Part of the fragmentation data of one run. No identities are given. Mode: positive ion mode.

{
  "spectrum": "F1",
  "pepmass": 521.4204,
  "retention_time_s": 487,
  "data": [[86.0986, 10], [95.0865, 7], [101.0556, 6], [104.1055, 6], [171.1185, 7], [175.1050, 6], [175.1432, 8], [184.0721, 100], [185.0769, 8], [227.1819, 6], [338.2032, 7], [373.3080, 7], [391.3605, 12], [503.4089, 6]]
}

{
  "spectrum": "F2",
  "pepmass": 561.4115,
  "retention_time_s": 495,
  "data": [[184.0728, 6], [205.0173, 2], [205.1069, 2], [251.1162, 2], [281.1746, 4], [283.1862, 2], [337.2272, 3], [339.2522, 3], [506.3537, 2], [543.3637, 2], [543.3941, 2], [559.1302, 2], [559.4058, 3], [561.4123, 100]]
}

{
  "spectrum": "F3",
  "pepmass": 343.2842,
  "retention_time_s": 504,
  "data": [[86.0950, 9], [95.0874, 4], [96.0821, 6], [109.1015, 4], [124.9971, 9], [131.0685, 5], [160.9870, 4], [169.0314, 4], [184.0725, 100], [262.2494, 23], [264.2630, 10], [341.3077, 5]]
}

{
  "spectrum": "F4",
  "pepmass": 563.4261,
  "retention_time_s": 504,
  "data": [[184.0761, 11], [241.0788, 4], [247.1656, 16], [248.1730, 4], [281.1702, 5], [339.2023, 4], [339.2481, 100], [340.2498, 18], [341.2544, 7], [341.2988, 4], [433.2398, 12], [561.3453, 4], [561.4111, 26], [563.4301, 26]]
}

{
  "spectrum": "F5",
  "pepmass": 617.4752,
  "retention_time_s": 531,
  "data": [[138.0544, 10], [184.0698, 13], [186.0774, 8], [204.0853, 7], [252.2704, 7], [264.2654, 17], [265.2764, 12], [301.2122, 7], [337.2400, 14], [339.2477, 15], [478.0012, 7], [540.0108, 17], [615.4566, 9], [617.4748, 100]]
}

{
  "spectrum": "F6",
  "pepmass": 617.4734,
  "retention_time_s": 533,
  "data": [[138.0534, 11], [168.0635, 6], [184.0753, 11], [264.2681, 25], [265.2737, 5], [335.2097, 7], [337.2033, 10], [337.2323, 19], [338.2407, 8], [339.2467, 28], [477.9945, 6], [540.0059, 9], [558.0027, 12], [617.4734, 100]]
}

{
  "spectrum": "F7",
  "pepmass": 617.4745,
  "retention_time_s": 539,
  "data": [[123.0796, 13], [184.0761, 18], [264.2627, 7], [294.9437, 7], [337.2308, 37], [338.2326, 11], [339.2525, 27], [393.9646, 12], [413.9859, 16], [477.9940, 15], [540.0075, 18], [558.0218, 13], [615.4621, 11], [617.4751, 100]]
}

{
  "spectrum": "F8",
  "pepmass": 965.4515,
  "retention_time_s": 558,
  "data": [[133.0850, 3], [145.0692, 4], [147.0470, 12], [159.1025, 2], [184.0726, 8], [191.0757, 4], [235.1001, 7], [305.9539, 2], [965.4444, 100]]
}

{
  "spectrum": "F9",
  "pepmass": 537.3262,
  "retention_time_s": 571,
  "data": [[147.1159, 5], [253.0411, 70], [254.0473, 12], [264.2711, 6], [281.2914, 7], [282.2764, 36], [283.2812, 9], [309.1033, 100], [310.1072, 14], [327.1209, 8], [365.1673, 73], [366.1706, 24], [421.2346, 8], [499.2784, 11]]
}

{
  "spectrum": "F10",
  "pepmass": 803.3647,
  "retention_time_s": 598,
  "data": [[146.9797, 23], [147.0442, 4], [184.0729, 100], [239.0945, 4], [415.0454, 3], [599.5059, 3], [621.4827, 19], [622.4973, 4], [623.4948, 10], [624.5150, 4], [745.4748, 5], [746.4847, 4], [747.4764, 3], [801.3673, 3]]
}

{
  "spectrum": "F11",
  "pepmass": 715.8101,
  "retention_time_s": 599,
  "data": [[135.1162, 6], [184.0723, 36], [239.2363, 15], [265.2533, 7], [308.2917, 8], [313.2771, 6], [337.2732, 5], [339.2943, 7], [497.2783, 15], [575.5123, 11], [576.4983, 7], [577.4509, 7], [577.5197, 100], [578.5239, 23]]
}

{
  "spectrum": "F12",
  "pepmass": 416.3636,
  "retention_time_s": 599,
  "data": [[123.0786, 3], [135.0764, 3], [150.0674, 18], [151.0749, 100], [152.0784, 13], [163.0759, 3], [164.0771, 2], [176.0832, 2], [177.0911, 9], [191.1057, 22], [205.1196, 2], [416.3627, 14]]
}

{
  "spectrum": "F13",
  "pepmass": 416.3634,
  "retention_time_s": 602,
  "data": [[78.9988, 7], [81.0704, 5], [135.0855, 10], [150.0638, 10], [151.0755, 100], [152.0777, 19], [161.0999, 11], [177.0893, 7], [191.1048, 28], [205.1177, 6], [416.3628, 16]]
}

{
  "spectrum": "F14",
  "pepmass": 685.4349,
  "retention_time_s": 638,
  "data": [[685.3160, 3], [685.3651, 8], [685.4357, 100]]
}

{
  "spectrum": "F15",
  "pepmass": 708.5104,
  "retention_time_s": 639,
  "data": [[184.0745, 12], [439.2046, 25], [495.2646, 80], [496.2730, 19], [497.2755, 5], [551.2724, 7], [551.3281, 100], [552.3267, 16], [607.3127, 7], [607.3887, 88], [608.3919, 29], [609.4125, 5], [663.4497, 29], [664.4470, 21]]
}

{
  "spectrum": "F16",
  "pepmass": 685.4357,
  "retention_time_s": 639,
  "data": [[553.3352, 1], [685.4349, 100]]
}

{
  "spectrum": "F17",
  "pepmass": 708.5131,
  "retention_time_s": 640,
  "data": [[439.1988, 21], [440.2039, 10], [495.1905, 5], [495.2651, 86], [496.2662, 24], [551.3267, 100], [552.3336, 39], [553.3297, 6], [607.3913, 79], [608.3943, 44], [609.3918, 11], [663.4589, 40], [664.4589, 30], [665.4518, 9]]
}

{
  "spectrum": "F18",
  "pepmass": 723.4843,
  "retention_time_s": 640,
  "data": [[439.2078, 11], [440.2058, 6], [495.2635, 55], [496.2700, 18], [551.3278, 55], [552.3265, 15], [553.3423, 4], [607.3893, 41], [608.3931, 20], [663.4522, 20], [664.4500, 7], [685.3464, 6], [685.4349, 100], [686.4375, 20]]
}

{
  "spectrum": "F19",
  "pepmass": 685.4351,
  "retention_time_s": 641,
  "data": [[685.2538, 1], [685.4346, 100]]
}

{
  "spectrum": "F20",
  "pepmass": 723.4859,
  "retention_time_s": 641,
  "data": [[439.2056, 10], [495.2662, 51], [496.2704, 18], [551.3264, 47], [552.3293, 19], [553.3296, 4], [607.3923, 38], [608.3948, 13], [609.3936, 4], [663.4531, 17], [664.4539, 8], [685.3326, 4], [685.4348, 100], [686.4413, 22]]
}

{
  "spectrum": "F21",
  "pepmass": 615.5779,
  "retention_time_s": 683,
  "data": [[559.5069, 6], [613.5590, 3], [615.5833, 100]]
}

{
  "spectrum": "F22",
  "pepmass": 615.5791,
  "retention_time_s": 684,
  "data": [[181.0883, 2], [615.5779, 100]]
}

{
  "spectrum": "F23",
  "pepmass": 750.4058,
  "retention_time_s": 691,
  "data": [[184.0786, 7], [231.0517, 4], [655.3090, 4], [693.3686, 5], [709.2991, 7], [709.3814, 100], [710.3834, 49], [711.2938, 4], [711.3848, 51], [712.3916, 10]]
}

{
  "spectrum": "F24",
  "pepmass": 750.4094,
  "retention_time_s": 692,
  "data": [[175.0381, 2], [184.0706, 3], [653.3102, 2], [693.3546, 5], [709.2746, 5], [709.3794, 100], [710.3854, 49], [711.1938, 2], [711.2800, 4], [711.3793, 44], [712.3829, 13], [713.3561, 2]]
}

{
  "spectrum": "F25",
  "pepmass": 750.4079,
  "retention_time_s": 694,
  "data": [[693.3320, 3], [709.3148, 7], [709.3804, 100], [710.3079, 4], [710.3807, 47], [711.2603, 2], [711.3135, 7], [711.3852, 42], [712.3847, 17], [713.3887, 2], [750.4053, 3]]
}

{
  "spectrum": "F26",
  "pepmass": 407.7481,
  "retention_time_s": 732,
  "data": [[86.0969, 17], [124.9997, 41], [157.0137, 17], [163.0145, 64], [170.9958, 16], [174.9890, 30], [181.0258, 23], [184.0724, 100], [185.0104, 23], [189.0045, 50], [191.0015, 23], [201.0033, 15], [203.0204, 16], [335.1649, 15]]
}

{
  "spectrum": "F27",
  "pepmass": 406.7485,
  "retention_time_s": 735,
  "data": [[124.9999, 44], [163.0147, 68], [174.9888, 17], [181.0237, 19], [184.0725, 100], [189.0061, 18], [255.0663, 18], [283.1118, 19], [331.1347, 27], [333.1512, 56], [334.1555, 19], [335.1646, 74], [336.1707, 20], [351.1609, 24]]
}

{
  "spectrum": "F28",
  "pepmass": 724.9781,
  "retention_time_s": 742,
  "data": [[582.0172, 15], [602.0250, 11], [637.9481, 5], [661.9508, 4], [681.9561, 14], [683.9518, 27], [684.9501, 4], [685.9562, 6], [701.9625, 100], [702.9620, 15], [703.9642, 44], [704.9627, 6], [711.9635, 15], [713.9597, 5]]
}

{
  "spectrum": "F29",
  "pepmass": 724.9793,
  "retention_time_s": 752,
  "data": [[582.0162, 13], [602.0167, 13], [622.0312, 10], [661.9595, 6], [663.9382, 5], [681.9636, 16], [683.9503, 24], [685.9520, 13], [701.9681, 100], [702.9630, 21], [703.9655, 44], [711.9463, 16], [713.9707, 15], [724.9855, 7]]
}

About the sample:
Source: Homo sapiens
Mass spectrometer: maXis
Material: plasma
Title: S aureus infection biomarkers
MassIVE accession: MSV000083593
